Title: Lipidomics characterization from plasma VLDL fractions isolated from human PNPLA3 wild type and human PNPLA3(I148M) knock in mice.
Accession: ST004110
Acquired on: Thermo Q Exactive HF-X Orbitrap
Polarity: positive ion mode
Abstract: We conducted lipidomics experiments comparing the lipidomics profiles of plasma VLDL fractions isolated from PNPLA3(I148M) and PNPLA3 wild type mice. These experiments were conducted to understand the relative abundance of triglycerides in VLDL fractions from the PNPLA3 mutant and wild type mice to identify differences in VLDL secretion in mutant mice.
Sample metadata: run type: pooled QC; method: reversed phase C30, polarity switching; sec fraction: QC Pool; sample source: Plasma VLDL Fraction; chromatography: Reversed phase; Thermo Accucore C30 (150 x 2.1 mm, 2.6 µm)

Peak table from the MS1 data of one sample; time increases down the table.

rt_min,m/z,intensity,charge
25.38,363.2246,7.4e5,-
25.39,221.1395,2.7e6,1
25.39,281.1716,1.5e6,-
25.39,339.2133,1.3e6,-
25.39,337.2340,1.1e6,-
25.39,337.1976,8.3e5,-
25.40,223.1915,5.1e6,1
25.40,207.1239,2.1e6,1
25.40,252.1440,2.2e6,1
25.40,235.1551,1.8e6,1
25.40,240.1451,1.1e6,-
25.40,227.1863,1.1e6,-
25.40,365.2403,1.1e6,1
25.40,265.2131,1.0e6,-
25.41,209.1759,4.7e7,1
25.41,238.1660,1.4e6,-
25.41,246.1011,9.2e5,1
25.42,323.2184,1.4e6,1
25.42,331.2598,1.2e6,1
25.43,230.1235,1.2e6,-
25.43,253.1767,8.4e5,-
25.44,203.1501,7.3e5,-
25.47,243.1561,1.5e6,1
25.47,261.0654,7.4e5,-
25.49,225.1455,7.3e5,-
25.50,255.2175,1.9e6,1
25.50,267.1924,1.0e6,-
25.50,333.2390,9.7e5,1
25.50,239.1863,8.9e6,1
25.50,235.1299,2.0e6,1
25.56,241.2019,1.7e6,1
25.56,297.2028,9.3e5,-
25.61,225.1707,4.3e7,1
25.61,227.1611,7.4e5,-
25.61,257.1716,7.3e5,-
25.62,226.1676,7.7e5,-
25.69,245.1717,1.8e6,-
25.72,227.0700,1.8e6,-
25.83,208.0392,1.3e6,-
25.85,211.1163,3.7e6,1
